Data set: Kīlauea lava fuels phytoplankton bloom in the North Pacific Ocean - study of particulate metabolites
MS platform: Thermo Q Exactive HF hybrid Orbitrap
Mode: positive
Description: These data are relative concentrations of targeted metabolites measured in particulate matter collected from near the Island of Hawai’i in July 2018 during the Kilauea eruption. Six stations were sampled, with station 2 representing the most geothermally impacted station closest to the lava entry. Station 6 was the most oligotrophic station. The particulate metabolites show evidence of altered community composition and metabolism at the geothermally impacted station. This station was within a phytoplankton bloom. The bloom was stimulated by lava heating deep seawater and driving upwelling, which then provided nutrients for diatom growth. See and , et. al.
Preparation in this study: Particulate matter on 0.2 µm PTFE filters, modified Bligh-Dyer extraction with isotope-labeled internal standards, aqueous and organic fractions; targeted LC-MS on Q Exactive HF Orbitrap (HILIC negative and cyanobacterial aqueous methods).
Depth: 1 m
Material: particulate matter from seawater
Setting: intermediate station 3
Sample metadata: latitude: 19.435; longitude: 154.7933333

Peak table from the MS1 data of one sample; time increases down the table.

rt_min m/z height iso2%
11.73 110.5190 1.5e5 -
11.73 111.5380 3.9e4 -
11.73 156.9907 1.4e5 -
11.73 131.0351 4.8e4 -
11.73 222.5939 4.6e4 -
11.73 122.5367 4.3e4 -
11.73 144.9686 4.0e4 -
11.74 448.2907 4.1e4 -
11.75 181.0478 1.5e5 -
11.77 103.0334 8.5e4 -
11.77 123.5507 1.0e5 -
11.77 102.0275 7.3e4 -
11.77 524.4528 6.7e4 -
11.77 144.9708 5.1e4 -
11.77 122.5385 4.8e4 -
11.78 156.9907 1.2e5 -
11.78 251.0469 5.0e4 -
11.78 459.2527 4.2e4 -
11.78 478.2759 3.9e4 -
11.78 507.4262 3.8e4 -
11.79 111.0206 4.4e5 -
11.79 441.2423 1.6e5 -
11.79 102.0413 6.1e4 -
11.79 481.2348 5.5e4 -
11.79 504.3105 4.6e4 -
11.79 102.0917 9.2e4 -
11.80 476.2796 3.4e5 -
11.80 222.5939 4.9e4 -
11.80 111.5380 4.0e4 -
11.81 156.9907 1.2e5 -
11.82 123.0406 8.2e5 -
11.83 188.5635 1.2e5 -
11.83 111.0234 3.5e4 -
11.85 122.5566 4.3e4 -
11.86 130.5335 3.7e5 -
11.86 131.0351 5.0e4 -
11.86 111.5380 3.7e4 -
11.88 358.3681 4.3e4 -
11.89 124.0415 9.9e4 -
11.90 111.0206 4.4e5 -
11.91 171.1380 2.7e5 -
11.91 102.0918 9.3e4 -
11.91 102.0419 6.1e4 -
11.91 111.5223 5.4e4 -
11.91 144.9960 3.9e4 -
11.91 448.3637 3.9e4 -
11.92 420.3323 6.9e5 3
11.92 403.3057 1.7e5 -
11.93 340.3213 6.2e4 -
11.93 95.0497 8.5e4 -
11.94 282.2793 2.2e5 -
11.95 124.5438 4.1e5 -
11.95 166.0645 1.6e5 -
11.95 131.0351 4.3e4 -
11.96 122.5385 3.6e4 -
11.97 144.9949 3.7e4 -
11.98 144.9707 4.1e4 -
11.99 141.9836 3.8e4 -
11.99 582.4946 5.1e4 -
11.99 111.5381 4.1e4 -
12.00 123.0406 8.2e5 -
12.02 131.0351 4.1e4 -
12.02 111.5378 3.8e4 -
12.03 156.9907 1.2e5 -
12.05 111.0206 5.5e5 -
12.05 131.5337 4.0e5 -
12.05 222.5939 4.7e4 -
12.05 303.8841 4.1e4 -
12.05 113.0171 4.4e4 -
12.06 102.0917 1.2e5 -
12.06 111.5379 3.8e4 -
12.07 123.0406 8.5e5 -
12.07 95.0496 1.1e5 -
12.09 342.8125 5.9e4 -
12.10 171.9930 1.6e5 -
12.10 102.0917 1.1e5 -
12.10 102.0276 5.6e4 -
12.10 196.5498 3.6e4 -
12.11 341.3052 9.7e4 -
12.13 260.6748 2.1e5 -
12.13 359.3157 2.0e5 -
12.13 188.5634 1.2e5 -
12.13 240.1615 1.2e5 -
12.13 443.2684 7.9e4 -
12.13 214.9863 6.9e4 -
12.13 102.0417 5.6e4 -
12.13 222.5926 5.3e4 -
12.13 486.2429 3.9e4 -
12.13 144.9955 3.9e4 -
12.13 122.5575 3.8e4 -
12.14 124.0414 9.8e4 -
12.15 111.5380 3.6e4 -
12.16 111.0206 4.2e5 -
12.16 105.0451 9.9e4 -
12.16 131.0351 4.1e4 -
12.18 199.9881 4.1e5 -
12.18 188.5634 1.2e5 -
12.18 209.0768 6.5e4 -
12.20 111.5379 3.6e4 -
12.20 111.5222 3.5e4 -
12.20 131.0351 5.0e4 -
12.21 428.3373 6.0e4 -
12.22 143.5622 4.4e4 -
12.22 122.5570 3.7e4 -
12.23 102.0415 5.7e4 -
12.24 102.0275 6.2e4 -
12.24 144.9707 4.6e4 -
12.25 199.9881 3.8e5 -
12.25 222.5929 5.5e4 -
12.25 141.9836 4.3e4 -
12.27 103.9559 2.3e5 -
12.27 407.2136 3.5e4 -
12.28 156.9907 1.2e5 -
12.29 271.2745 6.1e5 -
12.29 199.9881 4.4e5 -
12.29 200.0077 7.7e5 -
12.29 209.9873 2.5e5 -
12.30 222.5940 4.7e4 -
12.30 124.0414 8.6e4 -
12.31 111.0206 4.5e5 -
12.31 215.9801 3.0e5 -
12.31 188.5635 1.1e5 -
12.31 334.8718 4.1e4 -
12.32 158.9811 2.3e5 -
12.32 311.9049 4.6e4 -
12.33 102.0413 6.2e4 -
12.33 197.0202 5.8e4 -
12.33 144.9947 4.6e4 -
12.33 122.5566 4.1e4 -
12.33 211.9844 1.6e5 -
12.33 199.0140 1.6e5 -
12.33 214.9832 3.8e4 -
12.35 102.0918 9.2e4 -
12.35 131.0351 4.3e4 -
12.37 199.9881 3.9e5 -
12.37 109.5244 5.1e4 -
12.37 122.5568 4.2e4 -
12.37 102.0272 5.1e4 -
12.38 284.2949 2.5e5 -
12.38 111.5380 4.4e4 -
12.42 123.0406 7.5e5 -
12.42 111.0206 4.4e5 -
12.42 188.5634 1.0e5 -
12.43 211.9877 6.8e4 -
12.43 111.5380 3.6e4 -
12.44 124.0414 8.9e4 -
12.44 124.0871 2.9e5 -
12.45 102.0271 4.4e4 -
12.45 199.9881 4.2e5 -
12.46 102.0416 5.4e4 -
12.46 122.5576 3.6e4 -
12.49 156.9907 1.2e5 -
12.49 143.0605 2.7e5 -
12.49 124.0412 8.7e4 -
12.49 222.5933 4.8e4 -
12.50 102.0918 9.6e4 -
12.50 156.9907 1.1e5 -
12.51 111.0206 4.1e5 -
12.51 102.0275 6.1e4 -
12.54 124.0425 7.6e4 -
12.55 103.9559 2.3e5 -
12.55 310.3106 4.9e4 -
12.57 111.0206 4.2e5 -
12.59 124.0414 9.0e4 -
12.61 91.0296 1.3e5 -
12.61 105.0451 1.1e5 -
12.61 228.1959 4.1e4 -
12.61 102.0413 6.6e4 -
12.61 222.5928 5.0e4 -
12.61 144.9940 4.4e4 -
12.62 102.0918 1.0e5 -
12.62 102.0427 3.9e4 -
12.63 124.0417 8.1e4 -
12.65 199.9881 3.7e5 -
12.65 113.5177 3.6e4 -
12.65 131.0351 3.6e4 -
12.66 111.5380 3.6e4 -
12.68 199.9881 3.6e5 -
12.69 197.0203 4.9e4 -
12.69 123.0406 7.1e5 -
12.69 199.9881 3.6e5 -
12.69 348.1954 4.0e4 -
12.69 489.2490 3.9e4 -
12.70 674.4633 5.5e5 10
12.70 297.2791 1.0e5 -
12.70 360.3112 3.8e4 -
12.70 323.1855 3.8e4 -
12.70 657.4368 8.1e4 -
12.70 222.5925 4.9e4 -
12.70 601.3740 4.3e4 -
12.70 144.9945 4.2e4 -
12.70 122.5563 4.2e4 -
12.71 105.0451 1.0e5 -
12.71 545.3117 1.0e5 -
12.73 384.3475 2.8e5 -
12.73 338.3419 2.4e5 -
12.73 244.1909 4.9e4 -
12.73 226.1804 4.0e4 -
12.74 228.1960 1.2e5 -
12.74 199.9881 3.4e5 -
12.75 111.0206 4.0e5 -
12.76 214.9832 3.6e4 -
12.76 199.9881 3.6e5 -
12.79 124.0414 1.1e5 -
12.81 207.0177 4.7e4 -
12.82 199.9881 3.6e5 -
12.83 222.5943 3.8e4 -
12.85 197.0202 5.0e4 -
12.86 474.3136 1.0e5 -
12.87 199.9881 3.2e5 -
12.90 131.0349 3.7e4 -
12.91 156.9907 1.1e5 -
12.92 199.9881 3.3e5 -
12.93 102.0276 6.0e4 -
12.93 122.5383 4.5e4 -
12.93 102.0412 5.2e4 -
12.93 144.9941 4.4e4 -
12.93 122.5565 3.7e4 -
12.94 371.3159 5.4e4 -
12.96 131.0351 3.8e4 -
12.97 124.0412 9.1e4 -
12.97 144.9681 3.9e4 -
12.99 215.9801 3.0e5 -
13.00 199.9882 3.4e5 -
13.02 124.0414 9.7e4 -
13.03 111.0206 4.3e5 -
13.03 123.0406 7.3e5 -
13.03 199.9881 3.3e5 -
13.04 144.9710 4.0e4 -
13.05 102.0276 4.5e4 -
13.06 123.0406 7.5e5 -
13.07 131.0349 3.6e4 -
13.09 199.9881 3.2e5 -
13.11 111.0206 4.5e5 -
13.11 391.2845 3.9e5 -
13.11 102.0412 5.2e4 -
13.11 111.5222 4.5e4 -
13.11 144.9942 4.2e4 -
13.13 91.0296 1.3e5 -
13.13 111.5380 3.5e4 -
13.14 214.9863 6.5e4 -
13.16 131.0351 4.9e4 -
13.16 124.0414 8.3e4 -
13.20 124.0415 9.1e4 -
13.21 156.9907 1.0e5 -
13.21 197.0202 4.5e4 -
13.22 199.9881 3.1e5 -
13.22 111.0206 4.3e5 -
13.22 181.0145 9.8e4 -
13.24 196.0480 1.4e5 -
13.24 95.0497 9.4e4 -
13.24 187.1264 8.9e4 -
13.24 222.5924 4.9e4 -
13.24 189.0597 4.8e4 -
13.25 188.5635 1.6e5 -
13.25 215.0895 1.3e5 -
13.25 199.1806 1.2e5 -
13.25 172.1526 7.4e4 -
13.25 228.2324 7.3e4 -
13.25 198.1854 7.2e4 -
13.25 160.0229 4.5e4 -
13.25 131.0351 4.1e4 -
13.25 180.0730 1.3e5 -
13.26 209.0769 6.2e4 -
13.26 128.1072 4.5e4 -
13.26 111.5380 3.8e4 -
13.26 293.8275 5.4e4 -
13.26 182.0271 4.9e4 -
13.27 218.9368 4.7e4 -
13.28 233.8718 1.7e5 -
13.28 102.0413 5.6e4 -
13.28 199.0537 5.5e4 -
13.28 144.9941 5.4e4 -
13.28 111.5221 4.7e4 -
13.28 310.8626 4.1e4 -
13.28 122.5566 3.8e4 -
13.28 216.0938 6.2e4 -
13.29 188.5634 1.0e5 -
13.30 156.9907 1.1e5 -
13.30 222.5940 4.3e4 -
13.30 142.0039 3.9e4 -
13.31 111.0206 3.8e5 -
13.32 394.8277 4.0e4 -
13.33 111.0206 3.9e5 -
13.34 197.0201 4.5e4 -
13.35 111.0210 3.8e5 -
13.35 111.5218 3.7e4 -
13.35 214.9427 3.7e5 -
13.35 188.5635 1.1e5 -
13.36 205.0173 2.1e5 -
13.36 122.5574 3.7e4 -
13.36 212.9860 3.9e4 -
13.38 123.0406 6.5e5 -
13.39 209.0769 4.9e4 -
13.39 111.5380 4.1e4 -
13.41 111.5222 5.1e4 -
13.41 131.0350 4.3e4 -
13.41 111.0206 4.4e5 -
13.43 188.5635 1.1e5 -
13.45 197.0203 4.4e4 -
13.45 123.0406 6.7e5 -
13.45 111.0206 4.4e5 -
13.46 105.0451 1.2e5 -
13.46 102.0420 4.2e4 -
13.47 141.9836 4.7e4 -
13.47 131.0350 3.9e4 -
13.50 291.9334 4.8e4 -
13.51 124.0413 9.2e4 -
13.51 91.0296 1.4e5 -
13.51 419.3159 4.2e4 -
13.51 111.5380 3.8e4 -
13.55 214.9863 5.2e4 -
13.57 216.9398 2.4e5 -
13.57 102.0418 3.7e4 -
13.58 105.0451 1.1e5 -
13.59 197.0202 4.1e4 -
13.60 124.0427 8.1e4 -
13.60 111.5222 4.3e4 -
13.60 111.5380 3.6e4 -
13.63 124.0414 9.2e4 -
13.66 123.0406 7.6e5 -
13.66 199.9881 2.8e5 -
13.67 131.0351 3.5e4 -
13.68 111.0206 4.2e5 -
13.69 199.9882 2.6e5 -
13.69 91.0296 1.3e5 -
13.70 144.9932 4.5e4 -
13.71 199.9881 2.6e5 -
13.71 102.0411 4.2e4 -
13.71 222.5925 4.2e4 -
13.71 144.9703 3.7e4 -
13.72 111.0206 4.2e5 -
13.72 235.8689 5.9e4 -
13.73 197.0201 4.0e4 -
13.74 215.9834 7.8e4 -
13.78 183.0100 4.4e4 -
13.79 91.0296 1.3e5 -
13.79 111.5223 4.7e4 -
13.80 477.2933 9.8e4 -
13.81 494.3198 9.6e4 -
13.82 123.0406 6.6e5 -
13.82 144.9703 5.2e4 -
13.82 102.0273 4.1e4 -
13.83 111.0206 3.8e5 -
13.86 199.9881 2.4e5 -
13.86 197.0201 3.8e4 -
13.89 102.0273 3.5e4 -
13.89 531.4085 1.1e5 -
13.89 144.9941 5.3e4 -
13.89 102.0410 4.0e4 -
13.90 102.1282 1.4e5 -
13.91 222.5929 4.3e4 -
13.91 111.0206 4.2e5 -
13.94 111.0206 4.1e5 -
13.94 132.5314 1.5e5 -
13.94 124.0429 6.2e4 -
13.94 132.0353 5.2e4 -
13.94 199.9881 2.3e5 -
13.94 95.0497 5.0e4 -
13.97 103.9559 2.3e5 -
13.98 105.0451 1.1e5 -
13.98 92.0375 4.1e5 -
13.98 131.0351 4.0e4 -
13.99 197.0202 4.1e4 -
14.01 199.9881 2.1e5 -
14.03 111.0206 4.0e5 -
14.06 509.5046 7.4e4 -
14.08 111.0206 3.8e5 -
14.10 91.0296 1.2e5 -
14.11 199.9881 2.1e5 -
14.11 111.0205 3.6e5 -
14.11 222.5930 3.9e4 -
14.14 91.0296 1.2e5 -
14.15 537.5360 5.3e4 -
14.19 123.0406 6.4e5 -
14.20 131.0351 3.9e4 -
14.22 91.0296 1.3e5 -
14.22 111.5223 3.9e4 -
14.23 111.0206 3.9e5 -
14.27 111.0206 3.9e5 -
14.29 536.1662 2.3e5 27
14.32 105.0452 1.1e5 -
14.32 144.9705 4.5e4 -
14.34 124.0415 6.1e4 -
14.36 111.0206 3.9e5 -
14.36 91.0296 1.4e5 -
14.37 222.5939 4.0e4 -
14.39 698.4995 3.8e4 -
14.40 105.0451 1.1e5 -
14.43 582.5938 5.0e4 -
14.43 111.0206 3.7e5 -
14.44 559.5179 8.9e4 -
14.44 144.9954 3.8e4 -
14.45 214.9863 5.2e4 -
14.45 222.5924 3.7e4 -
14.45 103.9559 2.5e5 -
14.45 124.0414 8.3e4 -
14.45 565.5674 4.9e4 -
14.45 547.4001 4.0e4 -
14.46 231.8748 1.8e5 -
